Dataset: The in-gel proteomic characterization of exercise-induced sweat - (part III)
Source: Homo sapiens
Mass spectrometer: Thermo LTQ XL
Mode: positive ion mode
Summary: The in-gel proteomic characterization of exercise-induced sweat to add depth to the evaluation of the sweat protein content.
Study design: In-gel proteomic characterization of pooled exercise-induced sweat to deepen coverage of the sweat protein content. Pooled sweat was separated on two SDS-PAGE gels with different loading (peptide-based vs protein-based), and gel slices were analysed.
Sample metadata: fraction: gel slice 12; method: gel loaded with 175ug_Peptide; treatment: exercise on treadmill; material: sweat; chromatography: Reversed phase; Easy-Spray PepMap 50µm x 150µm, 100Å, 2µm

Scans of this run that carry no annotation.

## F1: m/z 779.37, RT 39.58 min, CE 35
<pre>
[480.28, 10]
[534.38, 12]
[551.29, 26]
[647.52, 8]
[656.90, 7]
[664.37, 25]
[665.21, 12]
[666.27, 19]
[734.24, 9]
[742.68, 7]
[743.35, 11]
[744.46, 13]
[751.39, 26]
[760.30, 17]
[761.26, 100]
[762.49, 35]
[763.62, 7]
[769.51, 12]
</pre>

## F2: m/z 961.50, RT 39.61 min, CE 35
<pre>
[570.20, 29]
[572.26, 38]
[617.38, 53]
[667.22, 26]
[685.19, 59]
[702.34, 75]
[824.84, 30]
[839.09, 25]
[846.08, 47]
[846.85, 45]
[924.71, 25]
[926.15, 26]
[928.79, 57]
[933.65, 27]
[941.86, 32]
[942.75, 78]
[943.63, 100]
[944.70, 67]
</pre>

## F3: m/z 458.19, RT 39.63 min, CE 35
<pre>
[230.04, 15]
[233.02, 12]
[343.18, 9]
[344.50, 11]
[345.16, 53]
[354.92, 13]
[373.27, 7]
[412.35, 8]
[413.55, 22]
[414.43, 17]
[415.10, 45]
[416.83, 9]
[421.97, 14]
[423.16, 22]
[430.17, 58]
[439.30, 22]
[440.06, 100]
[441.06, 57]
</pre>

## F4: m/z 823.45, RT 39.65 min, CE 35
<pre>
[686.62, 7]
[687.35, 5]
[701.08, 5]
[709.02, 11]
[710.34, 10]
[777.64, 5]
[778.65, 6]
[779.52, 7]
[786.93, 13]
[787.61, 5]
[793.51, 5]
[795.49, 16]
[801.19, 18]
[804.20, 6]
[805.32, 100]
[806.64, 7]
[807.83, 7]
[812.99, 9]
</pre>

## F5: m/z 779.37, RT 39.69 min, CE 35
<pre>
[480.33, 11]
[551.36, 22]
[657.05, 11]
[664.27, 31]
[665.10, 23]
[666.27, 19]
[684.72, 13]
[707.39, 12]
[734.17, 13]
[743.02, 16]
[744.25, 16]
[751.37, 26]
[758.74, 14]
[760.50, 36]
[761.26, 100]
[762.45, 66]
[765.04, 9]
[769.54, 14]
</pre>

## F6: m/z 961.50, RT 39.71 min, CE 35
<pre>
[554.32, 18]
[572.29, 26]
[589.20, 22]
[617.40, 22]
[667.44, 29]
[684.33, 19]
[685.18, 50]
[702.36, 36]
[770.18, 17]
[846.69, 59]
[916.82, 18]
[924.97, 27]
[928.55, 34]
[929.63, 23]
[942.66, 100]
[943.53, 69]
[944.62, 38]
[948.99, 19]
</pre>

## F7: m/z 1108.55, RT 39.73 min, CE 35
<pre>
[627.36, 13]
[644.30, 46]
[823.55, 23]
[878.63, 17]
[882.58, 18]
[937.56, 16]
[985.91, 13]
[1063.45, 13]
[1064.49, 13]
[1071.49, 13]
[1072.71, 23]
[1073.63, 23]
[1074.89, 13]
[1075.70, 16]
[1080.47, 13]
[1089.59, 42]
[1090.52, 100]
[1091.60, 99]
</pre>

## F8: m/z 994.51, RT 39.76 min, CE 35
<pre>
[823.71, 12]
[857.97, 26]
[879.71, 18]
[880.46, 13]
[881.52, 12]
[901.06, 12]
[931.84, 13]
[947.95, 27]
[949.65, 26]
[950.56, 32]
[957.54, 18]
[958.47, 35]
[959.56, 31]
[966.54, 70]
[972.88, 14]
[975.81, 85]
[976.58, 100]
[977.49, 95]
</pre>

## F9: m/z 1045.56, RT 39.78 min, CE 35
<pre>
[359.31, 6]
[758.56, 8]
[845.66, 6]
[914.63, 5]
[922.96, 5]
[930.67, 7]
[941.48, 7]
[983.68, 5]
[984.86, 5]
[985.99, 6]
[997.53, 7]
[1001.41, 29]
[1009.56, 15]
[1015.20, 8]
[1015.80, 11]
[1024.86, 8]
[1027.41, 100]
[1028.51, 29]
</pre>

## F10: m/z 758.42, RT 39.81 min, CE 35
<pre>
[609.37, 10]
[627.14, 10]
[635.87, 14]
[643.94, 18]
[663.90, 12]
[664.94, 10]
[694.79, 9]
[698.13, 10]
[698.98, 10]
[711.79, 14]
[714.15, 20]
[719.86, 11]
[721.94, 28]
[722.63, 11]
[737.94, 15]
[739.86, 100]
[740.60, 45]
[741.37, 49]
</pre>

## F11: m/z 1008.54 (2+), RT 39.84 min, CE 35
<pre>
[758.67, 29]
[837.10, 62]
[845.65, 24]
[893.88, 37]
[932.47, 88]
[951.37, 100]
[954.80, 20]
[971.47, 59]
[972.47, 28]
[976.15, 40]
[989.61, 51]
[990.63, 62]
[1045.63, 36]
[1046.76, 21]
[1084.65, 17]
[1201.68, 58]
[1202.73, 26]
[1314.82, 37]
</pre>

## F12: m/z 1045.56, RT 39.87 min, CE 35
<pre>
[497.21, 5]
[758.41, 8]
[845.46, 5]
[914.56, 5]
[930.62, 5]
[980.78, 8]
[983.72, 10]
[1001.66, 17]
[1009.00, 7]
[1009.77, 9]
[1011.87, 6]
[1014.68, 5]
[1015.65, 22]
[1025.77, 8]
[1026.64, 19]
[1027.54, 100]
[1028.65, 23]
[1030.83, 7]
</pre>

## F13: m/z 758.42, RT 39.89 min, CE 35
<pre>
[622.01, 11]
[635.98, 9]
[643.87, 11]
[645.01, 12]
[663.98, 15]
[665.13, 10]
[673.21, 9]
[698.53, 7]
[699.28, 8]
[711.90, 11]
[714.11, 17]
[715.00, 14]
[722.13, 16]
[723.12, 8]
[738.14, 7]
[739.49, 31]
[740.33, 100]
[741.48, 20]
</pre>

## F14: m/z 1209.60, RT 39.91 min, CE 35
<pre>
[959.76, 6]
[1080.54, 7]
[1096.44, 6]
[1148.34, 10]
[1165.63, 27]
[1172.03, 9]
[1173.36, 8]
[1174.79, 20]
[1176.60, 7]
[1177.58, 35]
[1181.23, 14]
[1182.08, 12]
[1185.02, 6]
[1186.64, 18]
[1189.88, 9]
[1190.96, 35]
[1191.77, 100]
[1192.77, 18]
</pre>

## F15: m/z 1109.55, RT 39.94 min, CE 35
<pre>
[437.27, 11]
[465.25, 14]
[644.30, 56]
[645.41, 13]
[763.45, 12]
[823.55, 17]
[882.37, 33]
[937.47, 11]
[938.39, 13]
[1064.66, 17]
[1065.72, 11]
[1072.41, 17]
[1073.42, 12]
[1074.66, 21]
[1082.89, 13]
[1090.68, 58]
[1091.61, 100]
[1092.56, 52]
</pre>

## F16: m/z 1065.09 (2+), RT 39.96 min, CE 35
<pre>
[836.61, 35]
[928.14, 19]
[942.64, 23]
[950.61, 27]
[951.47, 24]
[1021.37, 21]
[1024.33, 20]
[1028.40, 25]
[1032.56, 68]
[1033.26, 25]
[1033.90, 30]
[1037.68, 21]
[1040.74, 19]
[1043.49, 25]
[1045.89, 50]
[1046.56, 100]
[1047.46, 86]
[1201.73, 28]
</pre>

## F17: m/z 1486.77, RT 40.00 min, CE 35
<pre>
[1054.70, 5]
[1118.51, 2]
[1404.80, 2]
[1405.88, 7]
[1422.80, 100]
[1458.91, 1]
[1468.82, 3]
[1469.77, 4]
</pre>

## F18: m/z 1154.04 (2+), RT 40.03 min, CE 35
<pre>
[951.27, 22]
[952.17, 27]
[979.66, 19]
[1048.14, 28]
[1068.49, 18]
[1079.77, 20]
[1088.24, 28]
[1089.43, 17]
[1107.47, 18]
[1135.92, 68]
[1136.82, 31]
[1200.47, 37]
[1328.54, 23]
[1441.58, 50]
[1442.76, 23]
[1721.80, 19]
[1738.77, 100]
[1739.73, 58]
</pre>

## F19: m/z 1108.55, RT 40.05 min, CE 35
<pre>
[627.22, 12]
[644.37, 79]
[763.68, 12]
[781.33, 14]
[823.56, 14]
[878.69, 13]
[882.58, 19]
[937.37, 14]
[993.73, 23]
[1071.55, 16]
[1072.37, 21]
[1076.30, 27]
[1080.61, 23]
[1087.69, 14]
[1088.96, 19]
[1089.65, 43]
[1090.43, 100]
[1091.52, 64]
</pre>

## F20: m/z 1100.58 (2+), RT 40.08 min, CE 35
<pre>
[418.27, 47]
[729.44, 100]
[826.44, 37]
[828.48, 30]
[939.49, 31]
[1040.53, 97]
[1085.63, 34]
[1159.49, 40]
[1260.64, 66]
[1261.62, 29]
[1373.77, 60]
[1374.78, 30]
[1453.62, 26]
[1470.62, 65]
[1471.55, 37]
[1781.76, 85]
[1782.63, 29]
[1868.73, 33]
</pre>

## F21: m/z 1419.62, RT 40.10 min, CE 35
<pre>
[845.11, 6]
[959.40, 8]
[1230.34, 11]
[1337.63, 11]
[1354.61, 17]
[1364.43, 9]
[1365.58, 13]
[1366.49, 7]
[1381.85, 10]
[1382.61, 100]
[1383.60, 83]
[1384.69, 36]
[1385.56, 7]
[1386.94, 15]
[1399.39, 7]
[1400.71, 93]
[1401.67, 87]
[1404.66, 7]
</pre>

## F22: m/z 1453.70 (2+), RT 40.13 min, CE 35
<pre>
[550.13, 22]
[1233.78, 45]
[1347.09, 21]
[1400.39, 40]
[1401.54, 55]
[1413.02, 30]
[1418.10, 28]
[1418.73, 60]
[1419.42, 25]
[1420.94, 56]
[1422.51, 69]
[1427.18, 23]
[1434.86, 65]
[1435.88, 44]
[1486.70, 100]
[1487.67, 78]
[1557.86, 34]
[1660.99, 24]
</pre>

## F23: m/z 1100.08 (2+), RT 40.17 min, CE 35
<pre>
[418.33, 34]
[729.34, 92]
[828.54, 50]
[939.65, 25]
[990.00, 24]
[1040.72, 84]
[1067.62, 37]
[1069.36, 28]
[1080.69, 38]
[1081.61, 63]
[1082.43, 47]
[1084.47, 32]
[1159.78, 35]
[1260.70, 80]
[1373.74, 100]
[1470.75, 59]
[1781.23, 30]
[1781.89, 60]
</pre>

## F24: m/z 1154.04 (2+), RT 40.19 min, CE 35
<pre>
[550.96, 23]
[569.25, 19]
[1022.96, 24]
[1048.02, 21]
[1088.51, 23]
[1089.34, 20]
[1107.58, 22]
[1127.50, 24]
[1135.91, 76]
[1136.79, 46]
[1200.56, 35]
[1328.71, 22]
[1441.72, 22]
[1442.77, 25]
[1721.33, 32]
[1722.66, 27]
[1738.83, 100]
[1739.77, 74]
</pre>

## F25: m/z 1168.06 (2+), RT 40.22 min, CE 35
<pre>
[579.26, 43]
[597.27, 30]
[876.61, 20]
[1007.43, 46]
[1062.08, 42]
[1094.35, 20]
[1102.23, 34]
[1113.64, 50]
[1114.76, 49]
[1131.44, 21]
[1135.43, 39]
[1141.31, 20]
[1144.89, 24]
[1149.48, 96]
[1150.41, 53]
[1328.62, 28]
[1721.92, 23]
[1738.81, 100]
</pre>

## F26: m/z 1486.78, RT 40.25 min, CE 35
<pre>
[676.26, 1]
[823.68, 1]
[1054.50, 8]
[1283.76, 1]
[1352.84, 2]
[1359.19, 1]
[1367.71, 2]
[1404.71, 2]
[1405.71, 3]
[1422.14, 7]
[1422.82, 100]
[1425.91, 1]
[1444.92, 1]
[1451.02, 2]
[1454.22, 1]
[1468.71, 8]
[1469.79, 7]
[1471.96, 2]
</pre>

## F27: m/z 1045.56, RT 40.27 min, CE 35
<pre>
[590.17, 8]
[845.40, 6]
[914.59, 10]
[922.79, 11]
[930.48, 12]
[931.23, 11]
[970.83, 7]
[992.19, 6]
[998.95, 7]
[1000.78, 7]
[1001.63, 26]
[1009.31, 14]
[1015.60, 26]
[1023.26, 7]
[1026.67, 43]
[1027.59, 100]
[1028.60, 38]
[1029.73, 9]
</pre>

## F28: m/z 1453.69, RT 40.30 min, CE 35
<pre>
[550.22, 30]
[640.50, 36]
[1015.68, 36]
[1118.64, 31]
[1316.75, 34]
[1346.93, 74]
[1365.07, 50]
[1382.60, 34]
[1389.23, 33]
[1401.45, 49]
[1405.75, 34]
[1409.60, 83]
[1418.68, 93]
[1420.91, 95]
[1422.93, 47]
[1435.04, 100]
[1436.00, 86]
[1436.87, 31]
</pre>

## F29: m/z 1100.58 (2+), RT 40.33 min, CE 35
<pre>
[418.41, 35]
[729.39, 77]
[828.47, 40]
[939.51, 35]
[1040.64, 85]
[1041.68, 34]
[1081.68, 84]
[1082.71, 100]
[1083.75, 38]
[1084.87, 35]
[1159.47, 37]
[1260.81, 73]
[1261.79, 32]
[1373.75, 49]
[1453.63, 35]
[1470.66, 96]
[1586.68, 39]
[1781.78, 86]
</pre>

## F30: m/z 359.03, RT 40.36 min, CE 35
<pre>
[212.12, 10]
[245.19, 5]
[265.01, 4]
[268.94, 3]
[269.94, 4]
[313.08, 4]
[314.26, 3]
[315.01, 9]
[317.96, 7]
[323.07, 6]
[324.22, 4]
[330.13, 4]
[331.03, 7]
[339.01, 6]
[340.39, 22]
[341.06, 100]
[342.15, 15]
[358.83, 11]
</pre>

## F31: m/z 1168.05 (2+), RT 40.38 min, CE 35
<pre>
[597.33, 36]
[1016.99, 29]
[1053.03, 35]
[1062.09, 23]
[1093.44, 31]
[1101.99, 31]
[1113.70, 45]
[1114.49, 54]
[1122.08, 34]
[1131.61, 24]
[1134.86, 38]
[1140.90, 23]
[1141.69, 31]
[1146.05, 24]
[1149.27, 100]
[1150.08, 88]
[1150.96, 37]
[1738.95, 25]
</pre>

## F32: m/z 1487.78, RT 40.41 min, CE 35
<pre>
[1054.60, 9]
[1055.64, 5]
[1118.56, 4]
[1119.67, 2]
[1233.84, 2]
[1268.43, 1]
[1297.17, 1]
[1378.69, 2]
[1396.46, 2]
[1404.72, 4]
[1405.79, 6]
[1406.65, 3]
[1422.83, 100]
[1423.88, 49]
[1468.30, 6]
[1469.08, 5]
[1469.90, 7]
[1470.70, 3]
</pre>

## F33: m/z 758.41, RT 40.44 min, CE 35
<pre>
[566.23, 8]
[602.40, 7]
[636.00, 7]
[643.84, 18]
[645.13, 7]
[663.69, 12]
[664.98, 14]
[696.45, 8]
[698.79, 19]
[711.87, 9]
[714.28, 23]
[722.12, 16]
[723.53, 9]
[737.86, 10]
[739.38, 25]
[740.24, 100]
[741.02, 56]
[741.63, 22]
</pre>

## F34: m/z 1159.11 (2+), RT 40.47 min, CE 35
<pre>
[559.67, 15]
[810.72, 6]
[890.71, 5]
[917.38, 8]
[930.81, 7]
[939.34, 100]
[940.18, 18]
[1113.79, 10]
[1114.64, 7]
[1117.71, 13]
[1118.75, 6]
[1137.45, 42]
[1138.28, 9]
[1140.82, 10]
[1141.67, 7]
[1283.73, 7]
[1326.80, 19]
[1327.88, 10]
</pre>

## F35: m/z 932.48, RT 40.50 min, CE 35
<pre>
[698.39, 7]
[741.57, 11]
[758.61, 18]
[827.41, 8]
[845.42, 6]
[870.48, 7]
[872.95, 7]
[884.48, 16]
[885.69, 8]
[888.55, 21]
[896.04, 7]
[897.03, 12]
[902.65, 46]
[912.11, 6]
[913.09, 8]
[913.87, 39]
[914.57, 100]
[915.62, 39]
</pre>

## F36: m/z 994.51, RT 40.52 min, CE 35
<pre>
[530.21, 12]
[739.51, 8]
[768.26, 8]
[857.70, 7]
[863.60, 7]
[879.89, 7]
[881.45, 18]
[932.57, 12]
[933.58, 11]
[948.61, 6]
[949.53, 12]
[950.64, 19]
[958.62, 24]
[959.52, 17]
[966.48, 62]
[975.71, 12]
[976.50, 100]
[977.59, 88]
</pre>

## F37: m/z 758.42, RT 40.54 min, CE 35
<pre>
[480.22, 8]
[566.44, 10]
[567.37, 6]
[584.31, 7]
[590.35, 6]
[644.07, 8]
[664.82, 8]
[696.49, 7]
[698.57, 17]
[712.29, 6]
[714.42, 28]
[721.92, 15]
[722.84, 8]
[723.54, 10]
[738.12, 8]
[739.40, 12]
[740.36, 100]
[741.39, 71]
</pre>

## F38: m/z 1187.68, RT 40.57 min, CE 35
<pre>
[758.40, 8]
[812.64, 11]
[845.61, 6]
[926.58, 12]
[995.61, 7]
[1030.73, 10]
[1031.69, 25]
[1109.66, 10]
[1127.72, 39]
[1139.84, 8]
[1143.71, 29]
[1151.81, 12]
[1152.71, 18]
[1156.89, 6]
[1157.88, 30]
[1168.94, 12]
[1169.74, 100]
[1170.77, 53]
</pre>

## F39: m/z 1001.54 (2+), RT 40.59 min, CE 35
<pre>
[702.35, 12]
[758.44, 32]
[773.22, 13]
[829.76, 100]
[845.46, 36]
[932.54, 64]
[933.57, 25]
[944.11, 74]
[944.82, 60]
[984.00, 38]
[1045.66, 72]
[1046.71, 27]
[1070.61, 25]
[1187.88, 61]
[1188.85, 31]
[1300.79, 21]
[1301.78, 12]
[1413.92, 12]
</pre>

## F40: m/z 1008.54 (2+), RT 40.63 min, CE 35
<pre>
[758.45, 27]
[780.32, 19]
[836.46, 52]
[837.17, 49]
[845.49, 27]
[932.55, 54]
[933.54, 19]
[951.39, 100]
[971.57, 40]
[972.56, 17]
[991.21, 14]
[992.00, 14]
[1045.64, 51]
[1046.62, 21]
[1084.59, 26]
[1201.82, 45]
[1202.75, 21]
[1314.85, 18]
</pre>

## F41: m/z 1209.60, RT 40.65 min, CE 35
<pre>
[745.46, 4]
[823.39, 4]
[937.43, 4]
[1078.44, 3]
[1096.78, 3]
[1108.57, 8]
[1147.79, 7]
[1148.68, 6]
[1163.52, 3]
[1165.00, 15]
[1165.68, 41]
[1173.85, 10]
[1174.68, 13]
[1177.18, 3]
[1181.61, 14]
[1190.85, 10]
[1191.63, 100]
[1192.56, 36]
</pre>

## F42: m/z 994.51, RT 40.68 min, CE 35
<pre>
[530.27, 12]
[739.42, 7]
[756.35, 5]
[768.32, 7]
[863.34, 5]
[881.35, 21]
[932.52, 8]
[933.65, 7]
[948.57, 9]
[949.58, 7]
[950.61, 16]
[958.65, 19]
[959.51, 19]
[966.41, 47]
[973.49, 9]
[975.95, 20]
[976.70, 100]
[977.59, 68]
</pre>

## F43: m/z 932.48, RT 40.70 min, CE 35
<pre>
[503.01, 5]
[521.15, 7]
[698.39, 6]
[741.49, 11]
[758.38, 17]
[817.93, 7]
[827.50, 6]
[884.50, 10]
[885.69, 8]
[888.49, 24]
[895.99, 7]
[896.63, 10]
[897.45, 10]
[898.37, 9]
[902.44, 39]
[913.21, 10]
[914.47, 100]
[915.62, 40]
</pre>

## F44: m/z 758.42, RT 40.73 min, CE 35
<pre>
[480.27, 10]
[566.37, 11]
[621.93, 10]
[644.21, 12]
[663.94, 12]
[664.79, 11]
[696.65, 9]
[698.53, 27]
[711.84, 11]
[714.48, 42]
[721.80, 13]
[722.45, 19]
[723.37, 13]
[737.92, 10]
[739.31, 20]
[739.97, 68]
[740.58, 83]
[741.43, 100]
</pre>

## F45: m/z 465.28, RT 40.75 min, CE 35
<pre>
[211.11, 4]
[239.11, 5]
[319.24, 5]
[352.27, 18]
[362.34, 7]
[370.96, 5]
[380.27, 14]
[407.21, 3]
[419.21, 12]
[420.17, 3]
[421.12, 12]
[424.05, 3]
[429.13, 4]
[437.29, 48]
[445.03, 4]
[447.12, 100]
[448.07, 9]
[464.94, 4]
</pre>

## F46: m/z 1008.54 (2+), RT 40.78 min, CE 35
<pre>
[601.73, 16]
[758.47, 24]
[827.79, 18]
[836.73, 100]
[845.49, 27]
[932.53, 56]
[933.57, 19]
[942.42, 14]
[951.00, 66]
[951.68, 48]
[971.49, 54]
[991.34, 24]
[1045.61, 55]
[1046.67, 15]
[1084.56, 33]
[1201.75, 47]
[1202.82, 18]
[1314.82, 19]
</pre>

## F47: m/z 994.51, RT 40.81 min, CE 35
<pre>
[530.40, 16]
[739.47, 9]
[768.27, 14]
[880.38, 8]
[881.53, 25]
[932.76, 14]
[948.79, 9]
[949.80, 10]
[950.59, 23]
[957.77, 9]
[958.47, 33]
[959.51, 21]
[966.56, 53]
[973.84, 9]
[975.90, 37]
[976.65, 100]
[977.55, 95]
[979.48, 9]
</pre>

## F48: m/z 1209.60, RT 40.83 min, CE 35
<pre>
[701.39, 4]
[745.26, 7]
[1078.71, 5]
[1090.72, 3]
[1096.52, 3]
[1108.48, 5]
[1147.66, 5]
[1148.69, 12]
[1163.46, 6]
[1164.69, 8]
[1165.75, 40]
[1173.72, 10]
[1174.68, 14]
[1177.30, 8]
[1181.72, 18]
[1190.65, 13]
[1191.56, 100]
[1192.59, 36]
</pre>

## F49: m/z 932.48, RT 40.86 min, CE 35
<pre>
[521.24, 8]
[741.64, 12]
[758.39, 8]
[810.57, 6]
[817.71, 6]
[872.75, 6]
[884.54, 12]
[885.59, 6]
[888.20, 10]
[888.83, 15]
[895.87, 6]
[896.72, 8]
[897.54, 9]
[902.47, 30]
[913.25, 10]
[914.43, 100]
[915.50, 28]
[917.07, 8]
</pre>

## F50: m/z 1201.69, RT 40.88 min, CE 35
<pre>
[758.57, 16]
[808.61, 11]
[826.60, 16]
[940.52, 20]
[1027.63, 17]
[1044.54, 11]
[1045.76, 24]
[1124.17, 11]
[1139.86, 17]
[1141.62, 54]
[1157.00, 21]
[1157.87, 21]
[1165.82, 23]
[1166.88, 21]
[1171.79, 36]
[1183.16, 47]
[1183.80, 100]
[1184.64, 55]
</pre>

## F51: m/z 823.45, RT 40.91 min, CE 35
<pre>
[585.25, 5]
[597.32, 7]
[687.01, 8]
[701.01, 5]
[708.97, 13]
[710.21, 10]
[729.00, 5]
[763.70, 7]
[776.70, 5]
[778.54, 5]
[779.47, 8]
[786.92, 13]
[787.72, 10]
[795.50, 33]
[802.84, 7]
[804.13, 9]
[805.36, 100]
[806.51, 15]
</pre>

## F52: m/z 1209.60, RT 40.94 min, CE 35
<pre>
[823.56, 5]
[937.61, 3]
[1078.37, 4]
[1096.41, 5]
[1108.53, 7]
[1147.77, 6]
[1148.79, 5]
[1164.90, 8]
[1165.57, 36]
[1173.66, 12]
[1174.73, 10]
[1177.50, 11]
[1180.89, 6]
[1181.62, 11]
[1182.88, 3]
[1188.02, 3]
[1191.53, 100]
[1192.61, 30]
</pre>

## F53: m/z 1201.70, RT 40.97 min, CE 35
<pre>
[758.40, 13]
[808.37, 11]
[826.62, 18]
[940.67, 14]
[951.48, 14]
[1027.48, 13]
[1045.56, 19]
[1141.65, 47]
[1157.85, 24]
[1165.80, 14]
[1166.82, 24]
[1168.75, 12]
[1169.68, 10]
[1171.08, 10]
[1171.83, 25]
[1182.81, 16]
[1183.76, 100]
[1184.74, 44]
</pre>

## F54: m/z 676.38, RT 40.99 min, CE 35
<pre>
[239.13, 9]
[437.33, 18]
[447.11, 12]
[465.35, 32]
[562.10, 22]
[563.21, 10]
[582.04, 9]
[582.96, 8]
[616.89, 13]
[630.17, 11]
[631.93, 13]
[632.96, 12]
[639.99, 19]
[648.42, 32]
[655.92, 9]
[657.05, 10]
[658.09, 100]
[659.36, 48]
</pre>

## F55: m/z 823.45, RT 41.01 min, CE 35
<pre>
[465.26, 6]
[585.38, 6]
[597.18, 9]
[687.08, 8]
[709.02, 10]
[710.59, 12]
[729.94, 7]
[763.80, 7]
[777.40, 10]
[778.51, 6]
[779.33, 10]
[786.94, 13]
[787.58, 18]
[795.61, 49]
[802.79, 8]
[804.74, 33]
[805.43, 100]
[806.39, 18]
</pre>

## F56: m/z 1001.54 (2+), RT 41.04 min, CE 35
<pre>
[758.49, 29]
[829.54, 51]
[830.29, 37]
[845.61, 18]
[932.52, 58]
[933.59, 25]
[935.62, 15]
[944.47, 100]
[980.75, 14]
[983.15, 24]
[983.87, 41]
[984.81, 19]
[1045.61, 73]
[1046.75, 25]
[1070.44, 18]
[1187.70, 49]
[1188.76, 34]
[1300.81, 17]
</pre>

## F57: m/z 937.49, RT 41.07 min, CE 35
<pre>
[437.29, 9]
[465.20, 20]
[473.26, 23]
[592.26, 9]
[699.46, 8]
[711.23, 8]
[822.91, 9]
[892.67, 15]
[893.62, 8]
[901.12, 18]
[901.90, 14]
[902.74, 14]
[908.76, 8]
[909.72, 23]
[915.93, 12]
[918.67, 48]
[919.53, 100]
[920.63, 49]
</pre>

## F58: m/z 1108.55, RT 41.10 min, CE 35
<pre>
[465.36, 13]
[627.25, 17]
[644.40, 71]
[676.51, 12]
[763.42, 22]
[781.44, 14]
[845.45, 12]
[882.48, 36]
[932.58, 15]
[937.47, 26]
[994.32, 23]
[1063.59, 21]
[1072.50, 14]
[1073.66, 28]
[1080.66, 38]
[1089.63, 34]
[1090.62, 89]
[1091.50, 100]
</pre>

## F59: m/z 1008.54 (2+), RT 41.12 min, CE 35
<pre>
[758.59, 29]
[836.85, 92]
[845.51, 32]
[932.54, 62]
[933.62, 21]
[942.36, 17]
[951.37, 100]
[952.23, 20]
[971.54, 38]
[972.56, 20]
[990.33, 20]
[991.31, 41]
[1045.68, 56]
[1046.64, 22]
[1084.55, 22]
[1201.73, 60]
[1202.82, 23]
[1314.78, 19]
</pre>

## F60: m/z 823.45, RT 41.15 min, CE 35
<pre>
[597.40, 10]
[686.15, 8]
[686.96, 11]
[692.38, 8]
[701.13, 10]
[708.89, 21]
[710.18, 21]
[763.59, 8]
[776.83, 8]
[777.51, 9]
[778.70, 14]
[779.40, 17]
[787.31, 32]
[795.60, 55]
[803.22, 11]
[804.74, 66]
[805.55, 100]
[806.50, 17]
</pre>

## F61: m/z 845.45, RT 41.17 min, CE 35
<pre>
[661.42, 14]
[723.01, 19]
[730.94, 24]
[751.04, 16]
[752.07, 14]
[785.66, 15]
[798.83, 20]
[801.51, 22]
[808.70, 28]
[809.59, 14]
[810.46, 12]
[811.52, 12]
[812.81, 58]
[813.80, 17]
[815.48, 37]
[826.93, 100]
[827.69, 98]
[828.61, 37]
</pre>

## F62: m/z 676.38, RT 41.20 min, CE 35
<pre>
[331.12, 10]
[437.26, 13]
[447.34, 7]
[450.38, 8]
[465.22, 31]
[562.10, 8]
[563.12, 8]
[581.95, 15]
[583.05, 12]
[616.94, 8]
[630.10, 10]
[631.19, 7]
[632.16, 15]
[640.00, 23]
[648.58, 17]
[656.52, 16]
[657.97, 100]
[659.16, 44]
</pre>

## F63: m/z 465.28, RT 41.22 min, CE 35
<pre>
[239.22, 3]
[319.04, 4]
[352.19, 11]
[362.23, 8]
[371.03, 7]
[380.19, 17]
[419.36, 13]
[420.63, 6]
[421.29, 11]
[422.10, 3]
[424.14, 4]
[429.03, 10]
[436.79, 11]
[437.41, 33]
[445.08, 8]
[447.13, 100]
[448.08, 14]
[464.90, 7]
</pre>

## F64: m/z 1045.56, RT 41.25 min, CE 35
<pre>
[590.30, 5]
[698.39, 5]
[740.88, 6]
[758.58, 13]
[828.34, 4]
[845.65, 8]
[922.92, 5]
[930.78, 7]
[949.30, 5]
[983.96, 8]
[1000.65, 6]
[1001.58, 24]
[1009.58, 11]
[1010.57, 11]
[1015.59, 26]
[1026.97, 22]
[1027.64, 100]
[1028.63, 42]
</pre>

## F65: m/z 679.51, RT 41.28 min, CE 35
<pre>
[209.18, 9]
[326.39, 7]
[336.27, 11]
[435.46, 32]
[452.37, 9]
[453.60, 7]
[543.02, 10]
[562.23, 6]
[565.14, 11]
[584.96, 12]
[585.99, 8]
[620.02, 8]
[632.86, 6]
[635.29, 5]
[642.99, 14]
[659.02, 13]
[660.89, 54]
[661.69, 100]
</pre>

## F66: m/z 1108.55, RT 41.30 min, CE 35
<pre>
[465.41, 16]
[627.37, 19]
[644.26, 80]
[763.39, 21]
[823.47, 20]
[829.75, 16]
[882.40, 31]
[932.66, 13]
[937.39, 14]
[994.07, 19]
[1045.56, 22]
[1072.53, 12]
[1073.54, 15]
[1080.76, 28]
[1085.41, 13]
[1089.73, 31]
[1090.58, 75]
[1091.54, 100]
</pre>

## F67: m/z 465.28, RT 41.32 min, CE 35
<pre>
[239.20, 6]
[352.21, 16]
[362.27, 7]
[370.98, 7]
[380.24, 15]
[419.19, 10]
[420.38, 8]
[421.21, 14]
[422.10, 5]
[423.92, 4]
[428.97, 9]
[436.71, 8]
[437.34, 43]
[444.96, 8]
[446.63, 27]
[447.23, 100]
[448.22, 13]
[464.90, 6]
</pre>

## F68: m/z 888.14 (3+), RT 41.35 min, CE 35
<pre>
[601.66, 15]
[758.42, 18]
[836.88, 18]
[869.94, 18]
[870.63, 30]
[871.26, 28]
[876.60, 78]
[877.44, 26]
[932.55, 20]
[951.14, 27]
[951.94, 21]
[1008.87, 100]
[1065.22, 40]
[1065.96, 32]
[1115.56, 17]
[1116.22, 28]
[1173.46, 13]
[1201.51, 55]
</pre>

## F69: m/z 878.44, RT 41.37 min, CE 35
<pre>
[579.28, 13]
[664.35, 12]
[742.13, 15]
[756.12, 12]
[763.42, 11]
[764.11, 18]
[765.39, 37]
[818.80, 11]
[831.79, 16]
[832.64, 12]
[833.71, 24]
[842.02, 29]
[843.34, 11]
[850.46, 42]
[857.88, 20]
[859.62, 79]
[860.52, 100]
[861.46, 92]
</pre>

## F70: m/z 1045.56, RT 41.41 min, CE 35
<pre>
[741.54, 11]
[758.56, 22]
[810.39, 6]
[930.97, 5]
[979.62, 5]
[983.48, 10]
[997.71, 10]
[1000.34, 9]
[1001.58, 34]
[1003.70, 7]
[1009.45, 17]
[1010.52, 18]
[1011.71, 6]
[1015.54, 38]
[1024.79, 6]
[1026.89, 33]
[1027.66, 100]
[1028.68, 40]
</pre>

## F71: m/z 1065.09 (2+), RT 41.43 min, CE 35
<pre>
[758.44, 21]
[836.79, 100]
[837.71, 15]
[845.53, 28]
[932.63, 53]
[933.68, 16]
[942.56, 14]
[951.04, 69]
[951.88, 69]
[1045.66, 50]
[1046.60, 38]
[1047.62, 63]
[1084.73, 24]
[1197.75, 26]
[1201.72, 64]
[1202.72, 38]
[1315.72, 18]
[1353.60, 15]
</pre>

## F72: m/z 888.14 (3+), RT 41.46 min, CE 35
<pre>
[751.91, 18]
[773.99, 32]
[830.24, 23]
[869.88, 91]
[870.93, 100]
[876.62, 97]
[877.52, 22]
[932.40, 24]
[951.38, 44]
[1008.58, 46]
[1009.34, 51]
[1065.48, 85]
[1066.39, 25]
[1115.63, 19]
[1116.52, 38]
[1173.00, 30]
[1201.24, 38]
[1202.20, 38]
</pre>

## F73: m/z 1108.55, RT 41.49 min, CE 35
<pre>
[465.31, 16]
[610.44, 12]
[627.27, 20]
[644.27, 37]
[645.23, 19]
[763.35, 12]
[823.47, 16]
[882.50, 35]
[932.55, 11]
[938.51, 11]
[1033.78, 12]
[1045.54, 22]
[1073.27, 13]
[1074.29, 12]
[1080.79, 16]
[1090.75, 51]
[1091.60, 100]
[1092.50, 40]
</pre>

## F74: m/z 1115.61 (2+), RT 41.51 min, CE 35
<pre>
[836.70, 88]
[845.58, 25]
[932.46, 77]
[942.43, 22]
[951.35, 100]
[1045.60, 52]
[1084.98, 25]
[1093.78, 40]
[1094.94, 23]
[1095.71, 27]
[1097.52, 22]
[1098.25, 83]
[1099.33, 43]
[1185.76, 43]
[1186.66, 23]
[1201.66, 70]
[1202.88, 38]
[1315.01, 26]
</pre>
